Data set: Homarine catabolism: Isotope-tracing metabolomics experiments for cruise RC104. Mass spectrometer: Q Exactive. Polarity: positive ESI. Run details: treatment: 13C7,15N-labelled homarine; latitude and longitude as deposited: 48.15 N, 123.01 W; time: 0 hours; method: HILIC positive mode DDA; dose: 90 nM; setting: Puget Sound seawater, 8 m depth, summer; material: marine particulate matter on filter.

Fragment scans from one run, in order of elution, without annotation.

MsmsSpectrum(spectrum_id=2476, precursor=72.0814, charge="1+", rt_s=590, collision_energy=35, mz_array=np.array([55.0550,57.0581,72.0815]), intensity_array=np.array([15,5,100]))

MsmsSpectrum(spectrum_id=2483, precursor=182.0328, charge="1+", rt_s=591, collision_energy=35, mz_array=np.array([58.9542,99.9711,99.9803,117.9907,123.0207,123.0444,136.0011,136.0759,141.0065,154.0104,159.0170,165.0546,168.0786,177.0264]), intensity_array=np.array([6,3,9,69,2,3,100,7,10,8,20,3,5,3]))

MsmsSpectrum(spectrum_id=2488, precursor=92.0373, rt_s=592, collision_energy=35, mz_array=np.array([52.0190,65.0267,92.0375]), intensity_array=np.array([100,10,10]))

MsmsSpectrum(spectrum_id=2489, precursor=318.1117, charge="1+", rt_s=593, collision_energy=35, mz_array=np.array([77.9755,88.0763,128.0554,201.0069,219.0167,230.0332,248.0433,254.0331,268.0489,270.0644,272.0433,272.0798,286.0592,288.0735,290.0901,295.0958,313.1062,318.1115]), intensity_array=np.array([4,4,5,6,8,11,49,22,11,19,16,13,5,16,68,74,100,17]))

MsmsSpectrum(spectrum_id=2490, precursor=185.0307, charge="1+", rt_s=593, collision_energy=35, mz_array=np.array([60.9512,61.9520,77.9032,83.0498,102.9032,119.9200,119.9878,120.9883,137.9983,138.9986,144.0046,157.0046,161.0140,161.9400,162.0155,179.9504,180.0206]), intensity_array=np.array([5,9,4,5,26,4,32,67,72,98,9,19,16,29,22,100,10]))

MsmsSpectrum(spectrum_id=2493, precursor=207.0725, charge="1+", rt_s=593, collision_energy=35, mz_array=np.array([53.9641,59.0071,68.9671,69.0479,69.0592,100.0248,118.0349,120.0149,143.0303,143.0898,145.0855,161.0410,166.0458,173.1122,202.0313]), intensity_array=np.array([14,14,12,16,15,39,26,16,100,31,13,46,24,15,14]))

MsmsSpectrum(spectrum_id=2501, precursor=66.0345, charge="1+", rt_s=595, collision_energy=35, mz_array=np.array([52.4598,61.9147,63.7839,66.0346]), intensity_array=np.array([3,3,2,100]))

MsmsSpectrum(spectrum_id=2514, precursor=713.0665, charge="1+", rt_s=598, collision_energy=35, mz_array=np.array([71.0377,88.0641,90.0611,177.0434,179.0406,181.0375,202.1302,226.8923,232.0441,283.0497,285.0469,287.0435,336.0529,338.0494,340.0472,342.0434,430.7776,461.2798]), intensity_array=np.array([22,57,25,96,100,27,7,7,13,32,97,45,29,86,68,14,7,8]))

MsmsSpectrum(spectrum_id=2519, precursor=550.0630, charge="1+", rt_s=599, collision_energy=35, mz_array=np.array([76.9059,90.1188,109.0349,148.8737,203.9785,204.1070,236.1395,390.6845,474.5394]), intensity_array=np.array([95,88,84,81,88,95,85,91,100]))

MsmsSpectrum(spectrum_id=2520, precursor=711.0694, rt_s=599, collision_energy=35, mz_array=np.array([59.0690,66.0172,71.0377,88.0642,90.0612,125.8766,153.9219,177.0435,179.0404,181.0377,283.0495,285.0467,287.0439,296.2784,336.0530,338.0501,338.0732,340.0468]), intensity_array=np.array([4,4,25,50,10,4,4,95,68,7,47,85,17,5,43,100,6,34]))

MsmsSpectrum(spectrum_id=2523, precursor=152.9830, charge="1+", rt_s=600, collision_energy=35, mz_array=np.array([56.9639,59.0737,60.0771,78.9338,81.9790,82.9796,93.0706,107.0858,111.0924,120.0337,125.0712,130.0170,135.0809,148.0275]), intensity_array=np.array([25,32,40,29,28,28,40,30,26,30,37,89,38,100]))

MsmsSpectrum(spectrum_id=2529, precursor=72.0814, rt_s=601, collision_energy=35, mz_array=np.array([55.0550,56.0503,57.0581,72.0815]), intensity_array=np.array([14,1,4,100]))

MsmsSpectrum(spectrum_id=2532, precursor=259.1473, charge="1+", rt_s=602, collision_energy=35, mz_array=np.array([90.9233,146.9983,179.9908,181.9151,189.9427,194.9478,194.9910,200.1154,211.9570,212.9533,213.0009,213.9546,217.1590,230.9631,235.9692,236.0171,240.1179,254.0272]), intensity_array=np.array([16,16,22,16,51,22,24,19,20,100,31,33,22,26,52,40,18,26]))

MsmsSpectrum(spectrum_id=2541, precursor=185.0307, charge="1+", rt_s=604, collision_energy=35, mz_array=np.array([55.0580,60.9510,61.9519,72.0774,102.9030,102.9782,119.9878,120.9881,121.1004,137.9982,138.9986,144.0046,161.0142,161.9397,162.0155,164.0395,179.9507]), intensity_array=np.array([4,4,5,4,6,5,26,50,4,59,100,13,10,5,27,4,31]))

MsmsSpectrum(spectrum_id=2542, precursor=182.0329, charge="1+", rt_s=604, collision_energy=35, mz_array=np.array([58.9541,99.9711,99.9803,117.9906,122.0603,123.0443,136.0010,136.0757,141.0063,154.0103,159.0169,165.0545]), intensity_array=np.array([8,2,10,73,2,4,100,9,10,4,21,5]))

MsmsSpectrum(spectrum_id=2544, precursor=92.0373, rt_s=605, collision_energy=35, mz_array=np.array([52.0190,52.4269,55.1118,57.7894,65.0266,77.4863,78.6493,79.1212,83.3522,92.0373]), intensity_array=np.array([100,9,8,8,22,9,9,9,8,11]))

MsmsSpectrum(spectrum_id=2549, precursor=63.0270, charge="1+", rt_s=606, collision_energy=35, mz_array=np.array([59.9672,61.0114,63.0271]), intensity_array=np.array([2,28,100]))

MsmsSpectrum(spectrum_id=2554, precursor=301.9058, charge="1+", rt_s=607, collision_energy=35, mz_array=np.array([58.9330,63.9434,66.9437,165.9974,166.7995,273.9947,278.9992]), intensity_array=np.array([72,67,69,64,68,95,100]))

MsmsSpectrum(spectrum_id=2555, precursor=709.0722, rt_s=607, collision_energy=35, mz_array=np.array([63.9080,71.0378,88.0641,90.0612,105.0909,124.8779,162.8475,177.0435,179.0405,194.0701,218.8788,230.0468,283.0497,285.0467,302.3637,336.0529,338.0498,378.9803]), intensity_array=np.array([2,13,44,5,3,3,3,100,28,4,9,5,76,45,3,77,63,3]))

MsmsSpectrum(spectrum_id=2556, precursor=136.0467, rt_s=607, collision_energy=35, mz_array=np.array([55.0186,56.0220,63.0270,64.0265,64.0304,65.0228,73.0291,74.0324,91.0395,92.0430]), intensity_array=np.array([3,2,80,18,51,2,90,100,3,2]))

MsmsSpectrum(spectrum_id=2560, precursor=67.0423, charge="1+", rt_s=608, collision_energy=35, mz_array=np.array([53.0931,53.6351,57.8549,61.3776]), intensity_array=np.array([94,100,88,97]))

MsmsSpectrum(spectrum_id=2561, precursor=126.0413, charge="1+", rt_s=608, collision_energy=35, mz_array=np.array([58.8870,69.0571,72.0252,85.9648,101.0252,102.0223,103.0195,103.0257,119.0359,119.9622,120.0328,121.0153,121.0360,124.0409]), intensity_array=np.array([18,19,21,19,100,71,30,59,51,20,59,90,49,19]))

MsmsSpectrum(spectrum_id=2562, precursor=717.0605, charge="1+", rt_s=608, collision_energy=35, mz_array=np.array([71.0378,73.0348,88.0641,90.0612,177.0433,179.0405,181.0374,183.0341,234.0406,283.0495,285.0466,287.0436,289.0409,336.0535,338.0500,340.0472,342.0442,344.0410]), intensity_array=np.array([15,15,45,29,34,100,58,6,5,7,55,83,32,5,28,78,67,13]))

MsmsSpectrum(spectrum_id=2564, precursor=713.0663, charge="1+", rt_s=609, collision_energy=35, mz_array=np.array([71.0378,88.0642,90.0612,177.0435,179.0406,181.0376,230.0461,232.0444,283.0499,285.0468,287.0440,289.0411,336.0525,338.0500,340.0470,342.0440,444.0548,446.0561]), intensity_array=np.array([18,48,14,88,100,21,5,9,37,75,45,4,24,81,72,15,5,4]))

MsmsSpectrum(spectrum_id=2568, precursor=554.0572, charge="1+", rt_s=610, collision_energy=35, mz_array=np.array([54.9638,64.0851,177.0438,179.0405,206.2149,226.9208,287.0436,342.0446,377.3145,407.0615,488.0956]), intensity_array=np.array([38,67,60,100,47,43,58,48,43,41,45]))

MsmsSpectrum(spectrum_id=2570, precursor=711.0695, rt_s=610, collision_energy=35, mz_array=np.array([71.0377,88.0642,90.0613,105.0906,177.0435,179.0405,181.0380,220.8938,230.0471,283.0497,285.0468,287.0446,336.0529,338.0501,340.0475,378.6870,391.0523,695.2003]), intensity_array=np.array([21,42,8,5,100,66,6,7,7,55,71,17,42,77,27,4,4,3]))

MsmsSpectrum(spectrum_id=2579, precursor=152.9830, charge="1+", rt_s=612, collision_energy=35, mz_array=np.array([54.0548,93.9807,99.0889,102.0225,107.0011,120.0327,130.0169,148.0274]), intensity_array=np.array([29,30,37,33,32,41,100,80]))

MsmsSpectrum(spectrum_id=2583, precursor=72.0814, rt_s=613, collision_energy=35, mz_array=np.array([55.0550,57.0581,72.0814]), intensity_array=np.array([15,5,100]))

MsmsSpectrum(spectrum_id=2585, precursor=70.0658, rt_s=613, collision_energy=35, mz_array=np.array([53.0393,58.9750,68.0502,68.0745,70.0658]), intensity_array=np.array([6,1,2,1,100]))

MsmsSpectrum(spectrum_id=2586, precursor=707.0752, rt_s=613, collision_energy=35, mz_array=np.array([71.0378,82.0473,88.0641,177.0435,183.8932,250.0184,253.7254,269.2441,283.0497,336.0531,491.9735,562.1913]), intensity_array=np.array([10,4,31,89,5,5,5,5,90,100,5,5]))

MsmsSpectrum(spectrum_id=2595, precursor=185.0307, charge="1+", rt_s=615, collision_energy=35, mz_array=np.array([60.9514,61.9520,92.0045,100.0746,102.9780,119.9879,120.9882,137.9982,138.9986,143.0034,144.0050,157.0045,161.0145,162.0149,179.9505,185.0315]), intensity_array=np.array([7,6,4,4,6,36,60,75,100,6,8,5,12,23,10,5]))

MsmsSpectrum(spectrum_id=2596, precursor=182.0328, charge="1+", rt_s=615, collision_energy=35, mz_array=np.array([58.9542,99.9709,99.9803,117.9907,123.0680,136.0010,136.0757,141.0065,154.0105,159.0170,165.0547]), intensity_array=np.array([6,2,10,68,2,100,6,11,2,19,4]))

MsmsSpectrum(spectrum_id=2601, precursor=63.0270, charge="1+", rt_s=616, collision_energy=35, mz_array=np.array([59.9672,61.0114,63.0270]), intensity_array=np.array([2,27,100]))

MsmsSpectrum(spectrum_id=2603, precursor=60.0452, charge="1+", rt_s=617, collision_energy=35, mz_array=np.array([60.0451,60.0581,60.0645]), intensity_array=np.array([69,33,100]))

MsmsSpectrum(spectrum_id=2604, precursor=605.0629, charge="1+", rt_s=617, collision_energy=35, mz_array=np.array([50.9789,71.0377,75.9663,79.0356,88.0640,90.0612,151.8728,177.0437,179.0404,235.9292,283.0496,285.0465,287.0447,336.0540,338.0505,340.0470,443.7336,586.1378]), intensity_array=np.array([11,16,13,11,76,18,16,100,92,11,42,96,25,40,93,40,14,14]))

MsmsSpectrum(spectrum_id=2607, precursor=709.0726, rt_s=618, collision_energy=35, mz_array=np.array([71.0377,88.0641,90.0611,105.0907,177.0435,179.0404,218.8782,218.8911,230.0468,232.0434,283.0497,285.0466,336.0529,338.0499,379.0671,391.0529,444.0547,500.9940]), intensity_array=np.array([15,36,4,3,100,34,3,8,7,3,78,45,72,56,3,4,3,2]))

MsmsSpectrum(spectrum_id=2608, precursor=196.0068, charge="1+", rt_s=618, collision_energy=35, mz_array=np.array([53.9324,81.9220,100.0328,127.0396,178.1454]), intensity_array=np.array([100,90,88,97,94]))

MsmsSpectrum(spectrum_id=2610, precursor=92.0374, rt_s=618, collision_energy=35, mz_array=np.array([52.0190,57.0748,63.9028,65.0267,92.0372]), intensity_array=np.array([100,9,7,16,9]))

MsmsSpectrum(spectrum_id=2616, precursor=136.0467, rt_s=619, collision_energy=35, mz_array=np.array([55.0187,56.0221,63.0271,64.0265,64.0304,65.0228,73.0291,74.0325,92.0429]), intensity_array=np.array([2,3,84,23,52,2,100,96,3]))

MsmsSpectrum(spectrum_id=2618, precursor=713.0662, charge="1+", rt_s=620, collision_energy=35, mz_array=np.array([71.0377,88.0641,90.0611,105.0905,177.0435,179.0405,181.0376,232.0435,283.0496,285.0467,287.0436,336.0517,338.0499,340.0471,342.0442,391.0527,393.0502,395.0477]), intensity_array=np.array([18,40,13,6,79,100,25,8,35,81,40,18,75,56,9,6,11,5]))

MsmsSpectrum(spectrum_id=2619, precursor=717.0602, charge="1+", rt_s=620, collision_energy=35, mz_array=np.array([71.0377,73.0347,88.0641,90.0612,177.0435,179.0405,181.0376,183.0347,232.0440,234.0411,283.0495,285.0467,287.0439,289.0411,338.0497,340.0470,342.0440,344.0415]), intensity_array=np.array([13,11,37,23,42,100,56,8,5,8,6,52,77,34,28,78,62,16]))

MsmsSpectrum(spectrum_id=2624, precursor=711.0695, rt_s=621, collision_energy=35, mz_array=np.array([71.0377,88.0641,90.0612,105.0905,177.0435,179.0405,181.0374,222.7674,232.0443,283.0497,285.0466,287.0440,336.0529,338.0499,340.0478,389.0558,391.0531,444.0569]), intensity_array=np.array([15,43,10,5,100,58,5,6,6,45,63,17,40,86,29,4,6,5]))

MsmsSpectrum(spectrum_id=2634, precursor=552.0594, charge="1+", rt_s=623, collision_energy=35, mz_array=np.array([56.9386,66.9170,88.0642,119.9054,159.8801,177.0438,179.0404,181.0377,192.2174,226.9164,283.0498,285.0467,287.0429,300.8695,338.0500,340.0470,474.8577,547.8085]), intensity_array=np.array([12,14,54,14,11,87,100,16,13,19,24,46,12,13,50,27,15,13]))

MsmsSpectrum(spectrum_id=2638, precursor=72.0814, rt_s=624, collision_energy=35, mz_array=np.array([55.0550,56.0503,57.0581,72.0814]), intensity_array=np.array([14,1,5,100]))

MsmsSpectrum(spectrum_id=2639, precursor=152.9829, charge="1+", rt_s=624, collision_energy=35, mz_array=np.array([93.0704,102.0223,104.9950,130.0168]), intensity_array=np.array([57,66,71,100]))

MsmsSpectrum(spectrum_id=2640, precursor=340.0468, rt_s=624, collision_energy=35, mz_array=np.array([54.9526,54.9698,71.0376,73.0347,88.0640,88.9518,90.0612,93.0610,123.1380,177.0436,179.0403,181.0376,184.8412,244.1351,253.8693,322.1128]), intensity_array=np.array([12,11,13,12,30,11,23,13,10,40,100,33,13,37,12,26]))

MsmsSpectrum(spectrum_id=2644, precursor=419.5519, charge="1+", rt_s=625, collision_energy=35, mz_array=np.array([68.9425,68.9860,71.9469,71.9548,85.8657,88.0642,90.0118,142.8898,151.1722,177.0434,179.0406,200.8041,214.7658,225.7458,251.0484,300.1149,320.3037,356.8665]), intensity_array=np.array([56,61,59,55,72,77,59,50,51,70,100,60,64,71,51,58,68,59]))

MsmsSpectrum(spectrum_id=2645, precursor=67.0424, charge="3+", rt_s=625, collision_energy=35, mz_array=np.array([58.9136,61.2344,63.0554,63.7503,65.4723,67.0423,69.2348,72.2001,72.2124,72.3344,75.2684,80.3062,97.9210,104.6317,122.7062,123.6359,132.9338,198.7089]), intensity_array=np.array([87,85,98,76,75,96,78,85,87,100,88,100,90,76,92,95,82,83]))

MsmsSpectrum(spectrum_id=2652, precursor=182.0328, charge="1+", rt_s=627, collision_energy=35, mz_array=np.array([58.9541,99.9803,117.9907,122.0604,136.0010,141.0063,159.0170]), intensity_array=np.array([9,12,77,3,100,14,22]))

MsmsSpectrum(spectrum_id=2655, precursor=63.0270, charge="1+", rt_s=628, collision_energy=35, mz_array=np.array([54.9732,59.9672,61.0114,63.0270]), intensity_array=np.array([1,2,26,100]))

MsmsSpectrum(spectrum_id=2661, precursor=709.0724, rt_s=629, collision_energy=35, mz_array=np.array([67.0215,71.0378,73.0349,88.0642,90.0613,124.0403,177.0435,179.0406,218.9513,230.0468,283.0498,285.0469,336.0529,338.0498,339.1442,389.0551,391.0519,566.1880]), intensity_array=np.array([2,15,3,34,3,3,100,34,9,8,68,41,63,53,2,3,4,4]))

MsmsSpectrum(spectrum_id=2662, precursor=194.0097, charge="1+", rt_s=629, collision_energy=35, mz_array=np.array([58.0659,71.0736,72.0815,91.0257,123.0112,135.0441]), intensity_array=np.array([14,11,100,9,31,92]))

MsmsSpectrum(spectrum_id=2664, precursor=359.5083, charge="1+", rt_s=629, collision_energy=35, mz_array=np.array([106.9477,136.1174,181.8687,183.9835,192.0502,234.2357,247.7372,250.1444]), intensity_array=np.array([80,93,91,96,78,93,90,100]))

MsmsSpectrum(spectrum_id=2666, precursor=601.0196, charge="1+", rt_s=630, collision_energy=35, mz_array=np.array([66.8915,75.9362,177.0437,202.1948,222.0337,283.0494,290.7898,336.0530]), intensity_array=np.array([21,23,100,23,36,64,26,58]))

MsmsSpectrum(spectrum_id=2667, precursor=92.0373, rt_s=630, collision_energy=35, mz_array=np.array([52.0190,65.0268,79.0908,79.1034,79.1060,92.0376]), intensity_array=np.array([100,23,10,9,9,14]))

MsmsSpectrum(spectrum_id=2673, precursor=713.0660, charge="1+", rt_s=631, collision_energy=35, mz_array=np.array([71.0377,73.0348,88.0641,90.0611,177.0435,179.0405,181.0375,232.0442,283.0502,285.0469,287.0435,302.0012,336.0533,338.0499,340.0471,342.0442,391.0530,393.0503]), intensity_array=np.array([22,7,48,14,94,100,21,9,33,90,45,9,29,89,85,12,7,8]))

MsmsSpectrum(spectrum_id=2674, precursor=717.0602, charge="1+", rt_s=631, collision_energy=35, mz_array=np.array([71.0378,73.0348,88.0641,90.0612,177.0436,179.0405,181.0375,216.7806,232.0436,283.0497,285.0467,287.0437,289.0406,338.0497,340.0471,342.0443,344.0412,395.0463]), intensity_array=np.array([11,9,35,20,39,100,52,21,6,9,45,72,37,27,77,65,15,6]))

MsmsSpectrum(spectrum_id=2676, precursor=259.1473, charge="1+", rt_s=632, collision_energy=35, mz_array=np.array([54.0474,54.8997,58.9615,114.0501,189.9428,210.9551,212.9529,212.9608,213.9552]), intensity_array=np.array([27,21,25,22,38,24,100,35,35]))

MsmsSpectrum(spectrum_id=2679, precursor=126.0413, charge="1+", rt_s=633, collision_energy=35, mz_array=np.array([72.0410,100.0246,101.0257,102.0224,103.0257,119.0362,120.0328,121.0152,121.0360]), intensity_array=np.array([35,29,100,86,91,93,59,58,83]))

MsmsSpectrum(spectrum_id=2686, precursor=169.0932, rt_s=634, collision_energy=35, mz_array=np.array([74.9315,104.0742,105.9961,122.0843,124.0064,133.9681,151.0826,151.9785,169.0934]), intensity_array=np.array([7,10,9,7,100,3,3,5,4]))

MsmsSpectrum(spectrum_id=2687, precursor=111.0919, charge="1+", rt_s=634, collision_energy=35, mz_array=np.array([70.0658,111.0919]), intensity_array=np.array([17,100]))

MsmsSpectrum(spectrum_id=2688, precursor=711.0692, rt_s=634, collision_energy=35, mz_array=np.array([71.0378,88.0641,90.0611,105.0904,177.0434,179.0405,181.0374,194.0692,230.0463,232.0436,283.0495,285.0466,287.0437,336.0527,338.0499,340.0470,391.0529,393.0491]), intensity_array=np.array([19,43,11,4,100,71,6,4,7,6,56,78,16,48,82,31,5,5]))

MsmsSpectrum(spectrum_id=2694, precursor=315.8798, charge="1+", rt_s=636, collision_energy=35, mz_array=np.array([101.0542,128.0403,236.1487,312.3013]), intensity_array=np.array([72,69,100,71]))

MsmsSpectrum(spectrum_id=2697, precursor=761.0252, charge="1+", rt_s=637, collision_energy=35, mz_array=np.array([104.8681,126.9382,127.1017,147.0649,163.8281,172.0500,200.7855,203.9253,236.9859,301.9969,413.5097,720.3414,725.4813]), intensity_array=np.array([48,42,57,43,43,43,53,42,100,46,55,64,56]))

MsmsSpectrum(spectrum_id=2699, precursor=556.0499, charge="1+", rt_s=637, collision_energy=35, mz_array=np.array([61.0512,88.0642,119.9231,133.9943,135.9374,147.1202,177.0435,179.0407,203.9252,216.8687,216.8818,331.3629,379.4604,416.1269,552.0799]), intensity_array=np.array([27,30,28,29,30,29,39,62,29,99,100,36,32,38,34]))

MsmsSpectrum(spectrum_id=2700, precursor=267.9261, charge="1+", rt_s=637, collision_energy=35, mz_array=np.array([58.9854,101.9984,108.1018,169.1235,205.1766,226.9316,229.9801]), intensity_array=np.array([63,71,74,73,70,100,73]))

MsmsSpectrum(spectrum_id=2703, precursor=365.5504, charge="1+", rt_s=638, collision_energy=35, mz_array=np.array([118.8402,168.0744,193.1328,197.9408,214.0892,239.9110,265.3131,359.7961]), intensity_array=np.array([66,70,90,69,100,70,88,89]))

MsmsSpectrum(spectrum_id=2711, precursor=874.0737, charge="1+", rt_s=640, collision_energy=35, mz_array=np.array([71.0375,88.0642,115.9034,177.0434,179.0408,181.0375,215.8213,283.0491,285.0464,287.0438,336.0533,338.0502,339.0462,340.0471,342.0444,391.0528,446.0551,554.0576]), intensity_array=np.array([15,22,14,46,66,19,100,30,74,23,22,72,17,90,14,16,21,14]))

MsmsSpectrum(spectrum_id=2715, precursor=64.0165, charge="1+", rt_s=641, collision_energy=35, mz_array=np.array([63.7686,64.0190]), intensity_array=np.array([36,100]))

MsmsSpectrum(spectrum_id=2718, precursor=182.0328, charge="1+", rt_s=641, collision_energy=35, mz_array=np.array([58.9541,99.9803,117.9907,136.0010,141.0064,154.0102,159.0170]), intensity_array=np.array([7,11,75,100,10,2,20]))

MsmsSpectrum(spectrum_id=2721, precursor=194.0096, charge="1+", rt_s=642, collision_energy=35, mz_array=np.array([58.0660,63.9309,71.0737,72.0815,82.9515,123.0112,135.0442,142.1861,147.0804,188.2423]), intensity_array=np.array([19,9,13,100,8,44,74,8,12,8]))

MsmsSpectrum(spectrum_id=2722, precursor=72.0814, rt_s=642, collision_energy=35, mz_array=np.array([53.0394,55.0550,57.0581,72.0815]), intensity_array=np.array([1,15,5,100]))

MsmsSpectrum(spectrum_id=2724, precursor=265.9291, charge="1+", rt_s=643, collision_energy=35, mz_array=np.array([52.0604,60.0816,82.0165,149.1854,233.9310]), intensity_array=np.array([46,100,42,42,55]))

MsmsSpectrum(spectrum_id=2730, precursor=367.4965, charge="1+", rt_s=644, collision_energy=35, mz_array=np.array([64.0251,67.0612,90.0825,128.9082,143.8503,158.0282,159.0428,201.2588,215.0934,226.9206,257.0305,257.8512]), intensity_array=np.array([87,100,87,97,79,81,99,97,97,100,85,85]))
